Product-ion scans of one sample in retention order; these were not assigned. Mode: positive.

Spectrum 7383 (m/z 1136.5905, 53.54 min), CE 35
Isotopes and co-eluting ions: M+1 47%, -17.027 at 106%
| m/z | rel. int. |
|---|---|
| 1063.2603 | 386 |
| 1118.3652 | 999 |

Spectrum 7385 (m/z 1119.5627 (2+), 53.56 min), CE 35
| m/z | rel. int. |
|---|---|
| 1101.6875 | 999 |
| 1224.9507 | 369 |

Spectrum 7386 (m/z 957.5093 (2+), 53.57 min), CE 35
| m/z | rel. int. |
|---|---|
| 567.2827 | 840 |
| 624.3293 | 772 |
| 643.6370 | 841 |
| 883.9160 | 999 |
| 925.4931 | 764 |
| 940.5948 | 763 |

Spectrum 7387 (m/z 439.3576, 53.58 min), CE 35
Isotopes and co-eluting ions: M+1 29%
| m/z | rel. int. |
|---|---|
| 146.9961 | 55 |
| 161.1329 | 43 |
| 175.0332 | 62 |
| 177.2004 | 36 |
| 189.1749 | 66 |
| 191.0816 | 999 |
| 192.1772 | 538 |
| 201.1794 | 103 |
| 202.0924 | 47 |
| 203.1255 | 442 |
| 204.2099 | 181 |
| 205.2241 | 76 |
| 206.2309 | 55 |
| 215.0899 | 38 |
| 217.2132 | 179 |
| 218.1575 | 110 |
| 231.2614 | 99 |
| 232.1816 | 58 |
| 235.1680 | 35 |
| 246.2739 | 55 |
| 247.1898 | 61 |
| 249.1251 | 121 |
| 250.1634 | 99 |
| 261.1978 | 71 |
| 315.3113 | 40 |
| 393.3828 | 308 |
| 421.4272 | 91 |
| 422.4397 | 109 |

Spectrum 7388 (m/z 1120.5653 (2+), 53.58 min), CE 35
| m/z | rel. int. |
|---|---|
| 509.1755 | 351 |
| 560.9497 | 999 |
| 1100.9419 | 827 |

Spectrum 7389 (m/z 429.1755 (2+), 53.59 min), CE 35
| m/z | rel. int. |
|---|---|
| 130.0142 | 36 |
| 144.9693 | 96 |
| 161.9264 | 89 |
| 179.0204 | 274 |
| 233.1035 | 42 |
| 256.1875 | 34 |
| 274.1418 | 59 |
| 275.6825 | 93 |
| 277.2460 | 102 |
| 290.1148 | 57 |
| 291.2278 | 38 |
| 308.1217 | 407 |
| 355.6382 | 104 |
| 356.3304 | 22 |
| 363.5557 | 26 |
| 364.7113 | 958 |
| 391.7488 | 52 |
| 397.7578 | 54 |
| 410.3486 | 49 |
| 411.3956 | 34 |
| 420.1414 | 256 |
| 421.0138 | 51 |
| 455.3471 | 45 |
| 532.3314 | 21 |
| 550.3483 | 999 |
| 584.2253 | 209 |
| 599.3226 | 50 |
| 728.4470 | 91 |

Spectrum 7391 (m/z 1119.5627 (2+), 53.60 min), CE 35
| m/z | rel. int. |
|---|---|
| 990.3455 | 857 |
| 1061.8510 | 857 |
| 1077.0527 | 999 |
| 1101.3518 | 930 |

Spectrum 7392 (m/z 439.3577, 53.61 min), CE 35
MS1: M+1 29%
| m/z | rel. int. |
|---|---|
| 134.8414 | 56 |
| 147.0149 | 66 |
| 161.1983 | 34 |
| 177.1780 | 39 |
| 189.2264 | 45 |
| 191.0463 | 999 |
| 192.1859 | 552 |
| 201.1036 | 81 |
| 202.1556 | 73 |
| 203.1721 | 366 |
| 204.2259 | 237 |
| 205.1944 | 88 |
| 206.1935 | 33 |
| 215.1314 | 36 |
| 217.0279 | 246 |
| 218.1818 | 144 |
| 232.2177 | 55 |
| 245.2107 | 63 |
| 249.2082 | 103 |
| 250.1176 | 94 |
| 261.2122 | 44 |
| 301.2086 | 40 |
| 302.2646 | 34 |
| 315.2346 | 38 |
| 366.0433 | 36 |
| 375.1781 | 34 |
| 394.4738 | 412 |
| 422.1451 | 200 |

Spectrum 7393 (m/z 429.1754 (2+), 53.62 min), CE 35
| m/z | rel. int. |
|---|---|
| 145.0556 | 108 |
| 162.0373 | 62 |
| 178.9769 | 250 |
| 233.1188 | 41 |
| 256.1942 | 53 |
| 274.1420 | 52 |
| 275.7213 | 132 |
| 277.2629 | 95 |
| 290.1243 | 63 |
| 291.0233 | 22 |
| 308.0844 | 456 |
| 327.3007 | 33 |
| 355.7833 | 121 |
| 364.7028 | 999 |
| 383.1089 | 28 |
| 391.8131 | 82 |
| 397.6458 | 40 |
| 411.3577 | 49 |
| 419.4090 | 22 |
| 420.2844 | 248 |
| 421.2292 | 31 |
| 455.2386 | 47 |
| 550.3813 | 970 |
| 566.2554 | 21 |
| 584.3716 | 240 |
| 599.3582 | 54 |
| 728.4251 | 65 |

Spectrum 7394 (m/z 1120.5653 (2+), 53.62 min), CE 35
| m/z | rel. int. |
|---|---|
| 561.3041 | 671 |
| 872.2075 | 473 |
| 914.6547 | 514 |
| 980.2720 | 514 |
| 990.3280 | 999 |
| 1102.3719 | 392 |
| 1610.3264 | 595 |

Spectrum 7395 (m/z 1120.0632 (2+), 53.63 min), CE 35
| m/z | rel. int. |
|---|---|
| 559.5149 | 933 |
| 560.3895 | 615 |
| 946.5994 | 807 |
| 1084.6484 | 989 |
| 1100.6831 | 999 |
| 1102.1232 | 932 |

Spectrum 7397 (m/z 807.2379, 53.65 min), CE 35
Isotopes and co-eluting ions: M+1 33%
| m/z | rel. int. |
|---|---|
| 271.0751 | 775 |
| 272.1967 | 40 |
| 433.0255 | 85 |
| 475.2109 | 28 |
| 501.2424 | 24 |
| 519.1440 | 999 |
| 520.1360 | 115 |
| 559.2222 | 65 |
| 721.2512 | 24 |
| 789.3586 | 23 |

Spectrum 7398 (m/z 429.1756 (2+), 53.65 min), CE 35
| m/z | rel. int. |
|---|---|
| 130.0173 | 31 |
| 145.0305 | 87 |
| 162.0232 | 87 |
| 179.0669 | 297 |
| 233.0795 | 45 |
| 256.1387 | 40 |
| 274.1706 | 49 |
| 275.7159 | 161 |
| 277.1874 | 80 |
| 290.1775 | 51 |
| 308.1812 | 437 |
| 327.2650 | 49 |
| 355.8427 | 110 |
| 363.7136 | 34 |
| 364.6778 | 973 |
| 383.0612 | 23 |
| 391.6040 | 69 |
| 397.7403 | 45 |
| 410.2904 | 30 |
| 411.3714 | 47 |
| 420.2124 | 255 |
| 421.4225 | 26 |
| 532.2902 | 39 |
| 550.3007 | 999 |
| 584.2963 | 190 |
| 599.4592 | 34 |
| 728.4255 | 36 |

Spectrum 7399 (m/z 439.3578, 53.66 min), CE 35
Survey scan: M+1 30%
| m/z | rel. int. |
|---|---|
| 135.0273 | 53 |
| 149.1722 | 48 |
| 177.1224 | 69 |
| 187.1401 | 67 |
| 189.0822 | 59 |
| 191.0699 | 999 |
| 192.1093 | 751 |
| 201.0664 | 59 |
| 203.1284 | 470 |
| 204.1398 | 340 |
| 205.1285 | 56 |
| 217.2167 | 143 |
| 218.2165 | 117 |
| 231.2523 | 98 |
| 232.1076 | 93 |
| 245.2110 | 61 |
| 249.3009 | 93 |
| 250.2270 | 57 |
| 262.3304 | 84 |
| 287.3057 | 63 |
| 316.3445 | 46 |
| 374.9206 | 49 |
| 393.4295 | 158 |
| 394.4450 | 740 |
| 397.0365 | 52 |
| 422.4234 | 214 |
| 423.5022 | 56 |
| 430.8129 | 113 |

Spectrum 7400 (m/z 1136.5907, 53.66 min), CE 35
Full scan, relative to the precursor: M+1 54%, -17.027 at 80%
| m/z | rel. int. |
|---|---|
| 834.8412 | 999 |
| 914.7278 | 580 |
| 1120.0038 | 521 |

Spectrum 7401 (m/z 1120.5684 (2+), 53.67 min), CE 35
| m/z | rel. int. |
|---|---|
| 389.4863 | 493 |
| 944.4634 | 548 |
| 1000.7544 | 719 |
| 1025.5889 | 776 |
| 1071.8085 | 605 |
| 1076.5574 | 726 |
| 1434.7146 | 999 |
| 1525.9755 | 947 |
| 1586.9515 | 944 |

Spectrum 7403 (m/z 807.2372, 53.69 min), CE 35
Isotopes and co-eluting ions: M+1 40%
| m/z | rel. int. |
|---|---|
| 271.1022 | 804 |
| 433.1825 | 96 |
| 475.1829 | 32 |
| 501.2278 | 28 |
| 519.1448 | 999 |
| 520.2260 | 48 |
| 559.3555 | 62 |
| 721.2583 | 21 |
| 789.3709 | 22 |

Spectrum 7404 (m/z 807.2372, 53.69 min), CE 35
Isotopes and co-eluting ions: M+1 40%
| m/z | rel. int. |
|---|---|
| 271.0838 | 685 |
| 272.0672 | 22 |
| 433.1964 | 87 |
| 475.2031 | 36 |
| 501.2579 | 24 |
| 519.1486 | 999 |
| 520.1942 | 53 |
| 559.2236 | 53 |
| 721.1684 | 28 |
| 789.2036 | 22 |

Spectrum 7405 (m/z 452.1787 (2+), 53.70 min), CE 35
| m/z | rel. int. |
|---|---|
| 179.0800 | 21 |
| 308.2110 | 172 |
| 336.1789 | 44 |
| 371.6540 | 110 |
| 378.7619 | 999 |
| 387.7144 | 360 |
| 388.3484 | 47 |
| 398.9400 | 28 |
| 414.9354 | 219 |
| 416.4838 | 66 |
| 427.1516 | 36 |
| 430.2409 | 21 |
| 433.2820 | 27 |
| 434.8304 | 26 |
| 435.6278 | 127 |
| 436.3282 | 417 |
| 443.2587 | 81 |
| 564.3565 | 49 |
| 596.2850 | 143 |
| 628.0081 | 24 |
| 671.2250 | 24 |
| 747.3298 | 27 |
| 761.2541 | 102 |

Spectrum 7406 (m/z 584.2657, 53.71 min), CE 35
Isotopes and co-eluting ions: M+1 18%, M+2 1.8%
| m/z | rel. int. |
|---|---|
| 259.1970 | 324 |
| 277.3055 | 229 |
| 290.1776 | 92 |
| 308.2227 | 41 |
| 388.3931 | 43 |
| 419.3408 | 53 |
| 437.2166 | 847 |
| 455.1879 | 887 |
| 491.4005 | 29 |
| 509.3604 | 40 |
| 521.3448 | 28 |
| 522.4224 | 32 |
| 548.0759 | 98 |
| 565.4853 | 149 |
| 566.3641 | 999 |

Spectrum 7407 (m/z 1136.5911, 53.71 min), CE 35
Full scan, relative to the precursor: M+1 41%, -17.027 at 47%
| m/z | rel. int. |
|---|---|
| 594.2161 | 491 |
| 652.3887 | 584 |
| 744.5753 | 426 |
| 827.0710 | 500 |
| 968.4312 | 999 |
| 983.2139 | 492 |
| 1007.6522 | 539 |
| 1064.6980 | 584 |
| 1119.1246 | 629 |
| 1119.9672 | 490 |

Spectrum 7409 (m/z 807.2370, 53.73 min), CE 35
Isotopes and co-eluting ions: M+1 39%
| m/z | rel. int. |
|---|---|
| 271.1001 | 812 |
| 433.1194 | 87 |
| 475.1729 | 33 |
| 501.2332 | 21 |
| 519.1619 | 999 |
| 520.0990 | 23 |
| 559.2856 | 63 |
| 721.2023 | 31 |
| 789.3315 | 26 |

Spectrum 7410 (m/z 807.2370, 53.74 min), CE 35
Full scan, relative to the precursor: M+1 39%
| m/z | rel. int. |
|---|---|
| 271.1226 | 650 |
| 433.1413 | 77 |
| 475.2189 | 31 |
| 501.2173 | 22 |
| 519.1620 | 999 |
| 520.1828 | 36 |
| 559.2242 | 60 |
| 721.1100 | 23 |
| 789.3391 | 24 |

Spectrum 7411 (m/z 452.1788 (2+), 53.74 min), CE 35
| m/z | rel. int. |
|---|---|
| 244.9395 | 27 |
| 308.0539 | 377 |
| 311.7084 | 27 |
| 336.3236 | 41 |
| 362.7289 | 43 |
| 371.6717 | 157 |
| 377.3688 | 28 |
| 378.7050 | 999 |
| 387.6768 | 552 |
| 389.9119 | 25 |
| 398.7099 | 32 |
| 414.7386 | 242 |
| 417.4445 | 27 |
| 419.2592 | 35 |
| 430.3615 | 51 |
| 434.2601 | 136 |
| 435.2463 | 81 |
| 436.3122 | 761 |
| 443.0617 | 160 |
| 443.7552 | 81 |
| 467.3364 | 75 |
| 564.2508 | 137 |
| 596.3134 | 339 |
| 630.1317 | 36 |
| 632.1460 | 37 |
| 717.4736 | 30 |
| 761.3162 | 322 |
| 774.2694 | 29 |

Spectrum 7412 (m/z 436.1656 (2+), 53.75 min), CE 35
| m/z | rel. int. |
|---|---|
| 129.9257 | 30 |
| 177.0578 | 28 |
| 179.0748 | 54 |
| 257.0520 | 38 |
| 289.2000 | 28 |
| 298.6732 | 46 |
| 306.2784 | 50 |
| 307.4984 | 64 |
| 308.1617 | 465 |
| 320.1511 | 67 |
| 334.2731 | 25 |
| 362.7147 | 423 |
| 365.1040 | 32 |
| 371.6600 | 999 |
| 388.4206 | 24 |
| 397.8307 | 36 |
| 398.7128 | 299 |
| 417.2108 | 110 |
| 418.3693 | 222 |
| 427.0642 | 189 |
| 427.7917 | 66 |
| 489.2440 | 25 |
| 546.2689 | 30 |
| 564.2287 | 422 |
| 565.1971 | 25 |
| 566.2415 | 105 |
| 613.2206 | 35 |
| 742.3383 | 67 |

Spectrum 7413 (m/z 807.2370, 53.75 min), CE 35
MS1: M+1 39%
| m/z | rel. int. |
|---|---|
| 271.0811 | 712 |
| 272.0704 | 470 |
| 273.1634 | 112 |
| 433.2289 | 105 |
| 434.3149 | 69 |
| 435.1797 | 23 |
| 475.3693 | 23 |
| 476.2089 | 46 |
| 502.2069 | 29 |
| 519.1525 | 590 |
| 520.1523 | 999 |
| 521.1136 | 358 |
| 559.3363 | 37 |
| 560.3246 | 64 |
| 561.3203 | 22 |
| 722.0696 | 32 |
| 723.1279 | 20 |
| 790.2182 | 26 |

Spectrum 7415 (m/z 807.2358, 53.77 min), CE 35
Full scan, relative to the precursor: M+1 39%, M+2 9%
| m/z | rel. int. |
|---|---|
| 271.0978 | 662 |
| 433.1124 | 75 |
| 475.1400 | 34 |
| 501.2859 | 24 |
| 519.1940 | 999 |
| 520.1794 | 36 |
| 559.2292 | 58 |
| 721.1666 | 26 |
| 789.2212 | 26 |

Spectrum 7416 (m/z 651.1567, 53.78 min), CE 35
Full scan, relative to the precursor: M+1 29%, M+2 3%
| m/z | rel. int. |
|---|---|
| 271.0883 | 999 |
| 403.2828 | 24 |
| 433.1804 | 62 |
| 475.2061 | 29 |
| 519.1374 | 718 |
| 565.1985 | 79 |

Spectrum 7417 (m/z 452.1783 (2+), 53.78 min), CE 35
| m/z | rel. int. |
|---|---|
| 142.9780 | 34 |
| 179.0597 | 75 |
| 297.1684 | 27 |
| 308.0847 | 458 |
| 314.5159 | 28 |
| 336.1422 | 64 |
| 362.6469 | 31 |
| 371.7429 | 180 |
| 378.6701 | 809 |
| 387.6409 | 525 |
| 398.7879 | 95 |
| 414.7397 | 314 |
| 420.5634 | 46 |
| 427.3952 | 135 |
| 430.3904 | 81 |
| 434.1733 | 173 |
| 436.1598 | 999 |
| 437.0208 | 35 |
| 443.3111 | 108 |
| 467.3318 | 71 |
| 564.2623 | 83 |
| 595.5117 | 57 |
| 596.3516 | 307 |
| 632.3735 | 44 |
| 717.3630 | 78 |
| 743.1736 | 28 |
| 761.2087 | 413 |
| 774.3751 | 38 |

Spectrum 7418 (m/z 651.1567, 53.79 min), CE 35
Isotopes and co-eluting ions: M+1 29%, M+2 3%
| m/z | rel. int. |
|---|---|
| 271.0655 | 999 |
| 272.0999 | 308 |
| 403.1801 | 24 |
| 433.1003 | 45 |
| 434.1791 | 28 |
| 475.2346 | 32 |
| 519.1553 | 549 |
| 520.1495 | 328 |
| 565.2408 | 60 |
| 566.2512 | 31 |

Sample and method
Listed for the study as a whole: Petroselinum crispum, blank sample
Acquired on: LTQ-FT (Thermo Fisher Scientific)
Run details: treatment: cultivation shelf grown; tissue: root; cultivar: Paramount; organism: Petroselinum crispum
Title: LC-MS analysis of parsley
